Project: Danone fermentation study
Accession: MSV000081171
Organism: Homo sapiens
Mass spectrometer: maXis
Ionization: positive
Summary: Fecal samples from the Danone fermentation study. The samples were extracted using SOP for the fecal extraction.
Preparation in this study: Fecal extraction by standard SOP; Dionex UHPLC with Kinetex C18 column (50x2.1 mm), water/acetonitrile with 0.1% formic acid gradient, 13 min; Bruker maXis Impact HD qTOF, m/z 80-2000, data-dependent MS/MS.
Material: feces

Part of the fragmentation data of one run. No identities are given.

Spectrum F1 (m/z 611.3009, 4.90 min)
117.0877/4%,125.1058/2%,205.1281/2%,211.0910/4%,227.1270/2%,379.1655/2%,
393.2112/2%,423.2054/7%,437.1795/3%,437.2089/3%,439.2140/2%,591.3510/2%,
609.3246/7%,611.3054/100%

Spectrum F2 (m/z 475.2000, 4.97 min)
89.0603/39%,149.0584/49%,163.0765/100%,164.0762/48%,179.0460/26%,234.0867/27%,
237.0770/36%,295.1162/25%,355.1676/41%,415.1954/26%,433.2356/24%,437.3320/24%,
445.2376/40%,473.2836/29%

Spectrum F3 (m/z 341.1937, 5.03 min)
85.0665/7%,105.0350/19%,123.1127/10%,151.1125/7%,163.0757/51%,183.0334/9%,
187.1133/8%,212.9832/8%,271.8441/11%,293.1059/8%,331.1738/8%,339.1146/19%,
339.2444/35%,341.1917/100%

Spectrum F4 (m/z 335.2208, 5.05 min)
130.9248/8%,150.0618/15%,155.1020/7%,159.0226/7%,192.0202/7%,195.1020/8%,
218.0831/10%,280.1847/8%,293.1736/7%,314.0594/7%,333.1614/12%,333.2148/10%,
333.6795/11%,335.2181/100%

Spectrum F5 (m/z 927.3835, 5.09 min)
305.1898/6%,365.2105/6%,507.2280/5%,627.2794/8%,687.2872/5%,747.3295/6%,
807.3436/11%,808.3409/9%,867.3629/19%,868.3626/6%,869.3645/5%,923.0060/6%,
924.0228/4%,927.3873/100%

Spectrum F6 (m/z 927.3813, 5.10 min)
155.0696/4%,247.1488/3%,305.1920/2%,425.2290/2%,567.2418/2%,627.2762/2%,
747.3196/3%,807.3503/6%,867.3630/14%,868.3674/5%,869.3798/2%,923.0191/7%,
924.0089/5%,927.3847/100%

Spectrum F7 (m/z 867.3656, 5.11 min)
155.0707/5%,167.0846/6%,221.1295/4%,305.1914/5%,365.2117/5%,435.2895/5%,
437.1999/4%,447.2186/5%,567.2509/5%,687.2952/5%,747.3000/5%,807.3475/20%,
808.3513/15%,867.3651/100%

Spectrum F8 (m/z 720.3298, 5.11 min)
82.0423/8%,133.0871/8%,163.0752/8%,193.1172/8%,205.0781/7%,257.1381/7%,
273.1237/8%,300.0938/7%,335.2213/26%,337.1132/7%,409.2166/17%,524.3053/11%,
699.1927/8%,720.3282/100%

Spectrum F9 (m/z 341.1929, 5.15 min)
83.0457/2%,105.0339/8%,151.1428/2%,163.0748/15%,205.1603/2%,209.1516/2%,
249.1818/2%,269.1409/3%,271.1377/2%,277.2542/2%,338.0957/2%,339.1094/4%,
339.2390/3%,341.1920/100%

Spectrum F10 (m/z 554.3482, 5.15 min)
163.1047/4%,187.0529/6%,236.0889/4%,262.1068/5%,264.1201/4%,279.1328/4%,
321.1161/7%,337.1079/4%,341.2032/7%,412.3304/4%,551.2761/5%,551.3328/4%,
551.3829/8%,554.3490/100%

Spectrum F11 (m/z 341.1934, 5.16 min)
105.0359/2%,153.1307/2%,163.0741/8%,179.1039/2%,201.1497/2%,275.1370/2%,
285.0723/3%,285.1313/6%,286.1487/3%,339.1118/7%,339.2198/3%,339.2448/5%,
339.2705/2%,341.1935/100%

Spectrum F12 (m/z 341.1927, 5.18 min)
82.0330/5%,111.0897/4%,124.1160/5%,155.1126/5%,163.0744/33%,211.0550/5%,
224.0979/5%,269.1306/7%,285.1318/8%,304.2346/4%,339.0872/5%,339.1746/8%,
339.2411/9%,341.1951/100%

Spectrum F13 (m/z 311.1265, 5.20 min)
99.0794/5%,113.0982/5%,139.1114/7%,142.9405/29%,196.1070/5%,278.2199/6%,
290.1692/5%,291.1998/6%,293.2039/15%,294.2047/9%,295.2194/10%,309.1263/5%,
309.1717/5%,311.1235/100%

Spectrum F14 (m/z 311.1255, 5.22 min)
79.0625/4%,95.0861/5%,99.0816/4%,142.9389/7%,155.1372/4%,221.1528/4%,
273.1842/5%,277.2136/5%,291.1910/4%,293.2040/10%,295.2231/5%,309.1198/8%,
309.2053/9%,311.1254/100%

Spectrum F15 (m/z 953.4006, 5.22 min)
159.0730/5%,248.1454/7%,253.1423/5%,331.2058/8%,599.2686/5%,648.7679/5%,
654.3283/5%,713.3136/5%,773.3261/11%,787.7903/5%,833.3778/7%,893.3661/19%,
894.3888/12%,953.4044/100%

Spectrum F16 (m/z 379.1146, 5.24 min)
113.0607/14%,149.0612/13%,155.0632/14%,161.0954/14%,171.1138/14%,183.1153/11%,
269.2499/15%,358.2817/24%,359.2873/30%,360.2939/19%,368.7187/11%,371.1092/11%,
377.2020/12%,379.1163/100%

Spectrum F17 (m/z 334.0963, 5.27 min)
105.0334/9%,149.0594/100%,150.0626/14%,334.0971/8%

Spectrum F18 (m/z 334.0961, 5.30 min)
105.0333/9%,149.0593/100%,150.0626/14%,197.0117/3%,215.0236/3%,334.0963/18%

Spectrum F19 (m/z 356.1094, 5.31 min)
93.0705/3%,105.0322/15%,145.1019/4%,149.0593/100%,150.0664/4%,181.1217/4%,
197.0103/3%,211.1424/3%,215.1767/3%,221.1426/4%,267.0587/4%,285.0691/4%,
337.2447/8%,356.1077/24%

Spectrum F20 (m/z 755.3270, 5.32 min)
149.0600/2%,169.0954/2%,299.2592/6%,337.1058/31%,338.1059/12%,381.1323/2%,
422.2647/3%,440.2765/11%,441.2097/100%,441.2793/4%,442.2180/11%,443.2119/3%,
445.2196/2%,753.4106/2%

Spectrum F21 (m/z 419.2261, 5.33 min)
123.0067/29%,141.0179/46%,149.0589/31%,151.0732/9%,159.0266/39%,160.0329/11%,
169.0150/32%,187.0250/56%,215.0178/36%,271.0815/100%,272.0856/11%,299.1528/17%,
327.1520/15%,417.2620/13%

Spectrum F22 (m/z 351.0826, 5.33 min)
85.0612/8%,123.1148/15%,133.1002/9%,149.0566/100%,150.0664/17%,151.0562/11%,
169.0916/9%,179.0276/10%,194.0884/7%,229.9947/10%,271.0240/7%,309.1687/9%,
349.2032/15%,351.0858/58%

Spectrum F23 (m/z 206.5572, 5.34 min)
83.0584/10%,105.0099/10%,105.0323/100%,123.0861/16%,123.1142/9%,150.0685/8%,
150.9866/7%,160.9899/12%,165.1135/8%,168.9554/9%,179.0022/15%,194.9726/13%,
197.0106/21%,204.0521/13%

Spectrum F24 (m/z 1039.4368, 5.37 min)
155.0690/13%,179.0827/5%,203.1079/5%,337.1098/6%,338.1133/5%,479.2139/6%,
479.2789/5%,739.3216/9%,919.3937/7%,920.4119/8%,979.3983/8%,979.4424/8%,
980.4283/11%,1039.4358/100%

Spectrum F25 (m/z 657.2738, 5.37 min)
115.0756/5%,173.1267/4%,244.0504/4%,337.1056/69%,338.1089/100%,339.0598/5%,
339.1114/77%,340.1132/41%,341.1156/6%,341.2072/6%,343.1606/29%,344.1618/4%,
599.8730/5%,655.3051/5%

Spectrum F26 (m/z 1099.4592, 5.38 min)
155.0695/6%,173.0811/3%,205.1014/3%,739.3351/4%,859.3713/4%,919.3865/3%,
920.4189/3%,979.4164/6%,1039.4343/12%,1040.4258/3%,1040.4613/3%,1095.5234/2%,
1097.4312/3%,1099.4584/100%

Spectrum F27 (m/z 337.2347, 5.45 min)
337.1038/100%,337.2346/5%

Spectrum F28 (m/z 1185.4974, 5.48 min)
155.0698/13%,383.2357/4%,623.3154/4%,765.3465/4%,885.3876/4%,945.4016/5%,
946.3974/4%,1005.4211/7%,1006.4286/5%,1065.4645/10%,1066.4596/6%,1125.4620/13%,
1126.4685/5%,1185.4994/100%

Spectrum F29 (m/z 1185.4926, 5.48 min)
155.0708/5%,173.0822/3%,199.0965/2%,213.1156/2%,217.1059/3%,367.1599/3%,
885.3796/3%,945.4048/5%,1005.4252/5%,1065.4645/5%,1066.4633/4%,1125.4580/8%,
1126.4747/6%,1185.4932/100%

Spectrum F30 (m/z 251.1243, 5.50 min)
83.0501/11%,113.0589/6%,123.1189/5%,168.9826/5%,175.1143/7%,178.1212/7%,
207.1216/6%,251.1271/100%

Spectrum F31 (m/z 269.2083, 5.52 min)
106.0177/5%,123.0359/5%,127.1123/5%,161.0609/6%,169.0159/4%,191.0797/5%,
197.9841/5%,200.9218/3%,231.0481/6%,232.0559/6%,236.1958/6%,247.0559/4%,
269.2059/100%

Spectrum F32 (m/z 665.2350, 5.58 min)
124.0734/2%,335.1560/2%,335.3117/2%,337.1045/53%,338.1080/8%,339.1114/5%,
351.1195/100%,352.1239/24%,353.1285/2%,353.2359/2%,541.3918/2%,663.4092/2%

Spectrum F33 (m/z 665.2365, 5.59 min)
89.0579/3%,133.0846/3%,337.1051/78%,338.1092/15%,351.1178/100%,352.1239/20%,
353.1270/7%,663.4269/4%

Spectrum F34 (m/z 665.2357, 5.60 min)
337.1035/85%,338.1071/15%,339.1154/2%,351.1179/100%,352.1236/18%,663.3190/2%,
663.4277/9%

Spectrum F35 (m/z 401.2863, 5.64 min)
83.0846/2%,157.1134/3%,163.0742/2%,221.1125/2%,230.0441/2%,261.1109/2%,
273.0558/2%,295.1603/2%,349.1944/2%,383.2697/3%,385.2251/2%,399.2260/2%,
399.2593/2%,401.2871/100%

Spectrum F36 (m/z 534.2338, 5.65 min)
95.0524/4%,105.0336/14%,149.0586/100%,150.0672/4%,193.0841/7%,307.1149/21%,
308.1177/7%,351.1381/7%,357.2762/3%,417.1463/6%,418.2773/3%,531.2899/3%,
531.3631/6%,532.3720/5%

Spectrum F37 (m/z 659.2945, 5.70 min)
133.0846/2%,189.1246/3%,289.1182/5%,337.1036/14%,338.1093/4%,343.2271/5%,
345.1102/3%,345.1793/100%,346.1850/14%,347.1795/4%,391.0767/3%,625.4061/3%,
648.9497/3%,657.2986/4%

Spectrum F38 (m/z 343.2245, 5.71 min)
97.1020/6%,105.0332/13%,138.9775/6%,163.0738/100%,213.0719/7%,233.0567/13%,
241.1139/8%,245.2264/7%,283.1490/6%,289.1135/10%,323.1872/6%,325.2409/6%,
341.2730/9%,343.2266/77%

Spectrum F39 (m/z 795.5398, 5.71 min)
95.0851/3%,272.8453/2%,337.1006/5%,437.1561/3%,472.2632/2%,491.1220/3%,
507.2108/2%,628.6039/4%,668.0381/3%,727.5822/2%,733.9324/3%,793.4698/6%,
793.9704/3%,795.5482/100%

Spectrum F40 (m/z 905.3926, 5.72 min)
155.0684/10%,209.1317/16%,225.1324/8%,257.1271/9%,291.1084/9%,485.2362/10%,
490.1649/9%,545.2607/22%,605.2857/15%,665.3124/10%,785.3526/12%,845.3383/10%,
903.5465/12%,905.3885/100%

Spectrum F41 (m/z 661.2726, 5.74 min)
81.0722/4%,98.1099/4%,117.0899/4%,227.1214/6%,291.0995/9%,337.1021/29%,
338.1067/11%,345.0811/4%,345.1817/24%,347.1587/100%,348.1670/15%,366.1404/5%,
659.4037/5%,661.2747/6%

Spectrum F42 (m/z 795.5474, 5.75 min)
135.0833/2%,211.0402/1%,303.0763/1%,359.2513/1%,471.2988/1%,478.2217/1%,
479.2715/1%,563.0363/1%,689.2067/1%,690.2932/1%,778.4865/1%,793.4175/2%,
793.4981/2%,795.5469/100%

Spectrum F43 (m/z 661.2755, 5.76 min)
141.0847/7%,173.0967/6%,179.1100/11%,224.1062/6%,235.0347/13%,291.0965/16%,
329.2485/6%,337.1044/59%,345.1808/33%,347.1603/100%,348.1680/11%,357.1513/7%,
658.4349/8%,659.4219/16%

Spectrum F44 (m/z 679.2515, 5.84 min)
337.1039/100%,338.1075/22%,339.1148/3%,365.1362/66%,366.1377/16%,676.4040/8%,
676.8994/8%,677.4057/2%

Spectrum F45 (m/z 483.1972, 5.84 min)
143.0683/4%,157.0286/4%,232.1503/4%,233.0771/13%,337.1169/7%,339.2935/5%,
345.2857/4%,365.1495/8%,460.8694/4%,480.2043/6%,481.0988/4%,481.2292/11%,
481.2985/6%,483.1986/100%

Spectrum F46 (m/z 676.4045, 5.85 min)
163.0784/3%,337.1037/100%,338.1077/11%,365.1354/56%,366.1389/11%,673.9246/3%,
676.4038/11%

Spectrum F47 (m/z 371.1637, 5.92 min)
79.8880/7%,105.0347/29%,149.0578/10%,163.0751/14%,186.9580/12%,194.1067/10%,
215.0673/11%,246.9930/10%,270.1024/9%,271.2034/9%,313.0715/9%,347.2260/10%,
369.2267/53%,371.1616/100%

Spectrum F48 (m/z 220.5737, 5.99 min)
97.1012/8%,105.0339/100%,130.9860/10%,146.1113/12%,150.0124/7%,150.9840/8%,
163.0317/8%,163.0753/30%,179.0014/21%,184.0037/7%,197.0110/28%,209.0678/24%,
215.0199/41%,216.0323/9%

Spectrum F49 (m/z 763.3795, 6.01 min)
146.9813/5%,163.0747/5%,221.0533/4%,321.1445/10%,365.1348/38%,366.1353/6%,
399.1108/3%,421.2321/100%,422.2312/17%,423.0944/5%,423.2274/2%,427.1063/4%,
445.1107/3%,761.5015/2%

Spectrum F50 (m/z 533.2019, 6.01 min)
105.0331/12%,163.0746/19%,164.0792/2%,197.0124/4%,215.0228/5%,301.1108/5%,
319.0468/3%,362.1275/100%,363.1307/8%,381.0983/2%,399.1122/12%,503.1363/17%,
504.1412/3%,521.1501/5%

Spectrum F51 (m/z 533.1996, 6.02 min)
105.0333/14%,163.0750/21%,179.0007/4%,197.0098/5%,215.0236/4%,301.1071/5%,
319.0485/3%,362.1274/100%,363.1303/14%,399.1086/7%,503.1389/16%,504.1407/4%,
521.1496/7%,522.1508/3%

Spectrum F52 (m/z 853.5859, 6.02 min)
133.0837/5%,166.0891/2%,175.0942/2%,291.2267/2%,365.1336/6%,366.1369/2%,
509.3842/2%,511.2502/3%,710.7605/2%,850.5754/2%,851.0497/2%,851.5166/2%,
851.5858/2%,853.5856/100%

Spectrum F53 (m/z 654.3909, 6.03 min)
89.0593/14%,133.0846/12%,166.0877/4%,177.1125/7%,188.1035/5%,221.1341/4%,
247.2073/7%,254.1445/4%,311.2002/4%,365.1396/4%,451.2323/5%,652.3997/25%,
652.7393/17%,654.3878/100%

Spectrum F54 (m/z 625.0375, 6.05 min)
89.0599/12%,133.0864/16%,166.0896/5%,177.1123/8%,188.1041/5%,221.1364/5%,
365.1354/65%,366.1392/17%,407.2059/5%,451.2287/5%,617.3768/5%,623.0463/27%,
623.3818/23%,625.0370/100%

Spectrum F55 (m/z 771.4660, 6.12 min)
89.0601/4%,133.0846/6%,177.1104/4%,221.1378/2%,247.2067/3%,291.2304/2%,
451.2286/2%,507.2838/1%,728.4114/1%,760.4736/2%,760.9703/2%,768.9855/24%,
769.4867/23%,771.4628/100%

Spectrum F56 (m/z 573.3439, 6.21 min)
85.1021/2%,89.0602/6%,121.0642/2%,133.0864/6%,177.1113/4%,188.1025/2%,
221.1373/3%,291.2293/2%,499.2863/2%,562.3524/4%,562.8591/2%,570.8670/9%,
571.3661/9%,573.3454/100%

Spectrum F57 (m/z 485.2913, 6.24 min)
85.0993/3%,89.0601/3%,121.0654/2%,127.1486/2%,133.0856/3%,177.1118/3%,
210.1166/2%,247.2074/2%,411.2308/4%,451.2310/2%,474.7999/3%,482.2812/2%,
483.2745/2%,485.2923/100%

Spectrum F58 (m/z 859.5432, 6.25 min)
199.0926/1%,419.2493/1%,482.2513/1%,507.2732/1%,523.2652/1%,595.3323/1%,
683.4142/1%,773.4371/2%,774.4349/1%,855.5776/5%,856.5868/3%,857.5158/1%,
857.5745/1%,859.5408/100%

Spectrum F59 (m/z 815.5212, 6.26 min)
89.0615/1%,133.0834/1%,142.9423/1%,177.1175/1%,271.1477/1%,287.1438/1%,
331.1754/1%,463.2501/1%,729.4008/2%,811.5522/2%,812.0046/1%,812.5749/1%,
813.5054/1%,815.5137/100%

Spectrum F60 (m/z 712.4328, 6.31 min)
133.0845/8%,177.1205/4%,199.0923/4%,199.1248/5%,357.2791/5%,375.2914/4%,
701.4326/5%,708.4052/3%,708.4936/20%,709.4960/8%,709.9110/3%,709.9598/25%,
710.4542/25%,712.4306/100%

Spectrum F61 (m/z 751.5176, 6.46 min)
748.5756/1%,751.5185/100%

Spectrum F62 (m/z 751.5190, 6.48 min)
133.0865/1%,747.5669/1%,748.5669/1%,749.5129/1%,751.5197/100%

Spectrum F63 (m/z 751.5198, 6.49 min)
747.5768/1%,748.5696/1%,751.5204/100%

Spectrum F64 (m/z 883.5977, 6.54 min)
89.0607/1%,133.0857/1%,879.6413/2%,880.6494/2%,881.5846/1%,881.6570/1%,
883.5986/100%

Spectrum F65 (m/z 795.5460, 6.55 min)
133.0850/1%,501.2624/1%,791.5947/2%,792.5922/1%,795.5459/100%

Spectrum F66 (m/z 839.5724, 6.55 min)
133.0849/1%,835.6155/3%,836.6213/2%,837.6217/1%,839.5717/100%

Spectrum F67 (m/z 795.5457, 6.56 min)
501.2572/1%,791.5934/2%,792.5975/1%,795.5458/100%

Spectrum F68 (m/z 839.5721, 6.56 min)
501.2603/1%,835.6238/1%,836.6199/1%,839.5728/100%

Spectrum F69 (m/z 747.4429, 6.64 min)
179.0668/3%,259.0346/3%,315.0946/4%,333.1094/2%,389.1702/8%,445.2327/100%,
446.2376/22%,447.2404/4%

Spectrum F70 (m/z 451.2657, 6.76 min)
133.0883/2%,135.1217/2%,189.1667/4%,215.1416/3%,232.1214/2%,253.1185/3%,
313.2415/2%,395.2069/3%,417.3298/2%,420.2851/2%,435.3303/3%,449.2509/6%,
449.3267/2%,451.2648/100%

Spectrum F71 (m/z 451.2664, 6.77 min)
85.0968/2%,89.0612/8%,95.0822/3%,147.0697/2%,163.1452/2%,183.2171/3%,
187.1149/3%,215.1395/2%,270.6968/2%,333.3706/3%,351.1842/2%,373.2341/2%,
395.1984/3%,451.2665/100%

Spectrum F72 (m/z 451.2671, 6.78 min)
108.0899/3%,151.0925/3%,177.1091/3%,193.1501/3%,224.9540/3%,326.2090/4%,
329.1975/5%,385.1691/3%,385.2714/3%,432.3736/6%,432.8206/3%,437.3366/3%,
449.3246/3%,451.2675/100%

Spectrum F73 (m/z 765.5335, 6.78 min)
129.0662/2%,213.0697/3%,337.1012/2%,363.2064/3%,391.6930/2%,397.2509/2%,
451.2610/6%,452.2724/4%,576.6377/2%,701.8459/2%,763.3887/2%,763.4556/3%,
763.5179/3%,765.5369/100%

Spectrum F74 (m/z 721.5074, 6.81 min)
245.1867/2%,264.1623/2%,337.1024/1%,356.2758/1%,369.2353/2%,664.4645/1%,
670.3504/1%,704.7114/1%,705.5029/2%,718.5610/2%,719.4130/2%,719.4665/3%,
719.5109/2%,721.5103/100%

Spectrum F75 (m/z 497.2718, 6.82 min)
117.0895/1%,157.0967/1%,232.0276/1%,261.1100/1%,293.1373/1%,311.2492/1%,
367.1318/1%,423.1984/1%,441.2147/3%,479.3326/1%,479.3954/1%,495.3082/2%,
495.3674/1%,497.2718/100%

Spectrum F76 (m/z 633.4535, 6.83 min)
89.0624/2%,324.0288/2%,337.1003/3%,355.2812/2%,415.2073/2%,461.1715/2%,
612.2491/2%,618.4162/2%,630.2275/8%,630.5032/2%,630.9321/2%,631.4465/8%,
631.8575/2%,633.4544/100%

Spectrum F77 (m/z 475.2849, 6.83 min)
123.0067/35%,141.0181/72%,159.0277/34%,169.0124/51%,170.0174/11%,187.0235/100%,
188.0282/21%,215.0183/68%,243.0853/26%,271.0790/83%,272.0813/12%,299.1469/33%,
345.1527/14%,473.3265/12%

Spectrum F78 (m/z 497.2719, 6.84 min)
197.2347/1%,226.9467/1%,242.1177/1%,284.3188/1%,318.2555/1%,395.1925/1%,
395.2210/1%,441.1993/3%,442.2119/2%,479.3882/2%,480.3931/1%,495.2705/1%,
495.3426/2%,497.2715/100%

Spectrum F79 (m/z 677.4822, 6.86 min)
311.2722/1%,337.1066/5%,338.1029/1%,365.1347/14%,366.1370/5%,381.1225/1%,
384.3776/1%,409.2248/1%,656.0319/2%,667.4856/1%,674.3839/1%,675.3985/1%,
675.4688/3%,677.4813/100%

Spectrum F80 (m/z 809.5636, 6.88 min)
238.8549/2%,337.1099/2%,365.1435/2%,409.1739/2%,491.0001/2%,497.2783/3%,
530.2800/2%,558.7618/2%,805.4913/2%,805.6092/2%,806.4127/2%,806.6129/2%,
807.5188/3%,809.5604/100%

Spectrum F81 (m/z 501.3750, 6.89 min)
101.0716/1%,167.0919/1%,207.2062/1%,236.2174/1%,419.3450/1%,441.2971/1%,
441.3253/1%,452.9233/1%,465.3972/1%,481.3527/1%,498.2863/2%,498.3331/5%,
499.3709/20%,501.3765/100%

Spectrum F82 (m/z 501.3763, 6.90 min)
145.0995/2%,175.0963/1%,261.1037/1%,297.9540/1%,331.9677/1%,384.9336/1%,
395.2221/1%,441.3229/1%,480.3805/1%,485.3372/1%,493.3448/1%,498.3227/3%,
499.3748/15%,501.3759/100%

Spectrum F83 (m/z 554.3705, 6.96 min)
89.0590/2%,117.0919/2%,177.1248/2%,186.1249/3%,187.1259/2%,215.1536/6%,
237.1082/2%,242.2767/2%,331.2169/2%,337.1084/2%,391.2240/2%,551.2951/2%,
551.3388/4%,554.3723/100%

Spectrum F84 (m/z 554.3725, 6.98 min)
117.0900/4%,158.9636/2%,164.9265/3%,166.8108/2%,175.1332/3%,176.1398/2%,
177.1381/2%,226.9531/3%,242.2888/3%,279.1642/2%,295.2397/2%,319.2234/2%,
551.3481/2%,554.3723/100%

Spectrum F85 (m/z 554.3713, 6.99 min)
81.0301/2%,117.0931/3%,175.1357/1%,186.1230/5%,241.2164/1%,267.1662/1%,
331.2217/1%,387.2667/2%,445.2747/1%,463.2611/1%,494.7516/1%,551.2800/2%,
551.8882/2%,554.3734/100%

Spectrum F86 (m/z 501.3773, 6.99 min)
80.0563/1%,87.0434/1%,107.0930/1%,117.0926/1%,199.1301/1%,221.1423/1%,
335.2998/1%,364.9441/1%,390.7877/1%,457.4102/1%,498.3430/1%,499.2966/1%,
499.3719/13%,501.3764/100%

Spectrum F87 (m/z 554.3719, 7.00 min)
97.0991/2%,117.0925/3%,159.1430/2%,215.1432/4%,244.1647/2%,279.2272/2%,
315.3014/2%,331.7279/2%,503.3146/2%,547.8656/2%,551.3377/3%,551.6304/2%,
552.3044/2%,554.3729/100%

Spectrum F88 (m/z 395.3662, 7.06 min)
81.0726/9%,82.0795/9%,105.0746/11%,117.0705/11%,121.1044/20%,137.1291/12%,
145.0999/19%,157.1033/12%,159.1201/12%,161.1250/9%,337.1075/10%,372.9831/9%,
379.3297/10%,395.3698/100%

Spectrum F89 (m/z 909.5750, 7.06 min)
172.1848/9%,198.1194/6%,378.8037/5%,487.7731/5%,555.0341/6%,670.8273/6%,
863.5705/9%,865.5669/7%,905.5994/5%,905.9771/5%,906.6413/6%,907.5407/11%,
907.5955/11%,909.5716/100%

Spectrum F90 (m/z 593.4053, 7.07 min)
153.1252/7%,249.1858/7%,310.2876/7%,380.7678/9%,382.8203/7%,554.8617/7%,
561.3654/8%,589.4401/10%,590.0079/7%,590.4295/100%,590.8943/12%,591.3840/26%,
591.4307/52%,593.3974/91%

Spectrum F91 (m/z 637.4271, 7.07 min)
226.9584/5%,294.8722/5%,305.2124/5%,325.1985/27%,337.1068/30%,338.1007/6%,
362.9127/7%,509.2564/5%,633.4397/15%,634.3949/15%,634.4595/100%,635.4001/7%,
635.4597/31%,637.4299/50%
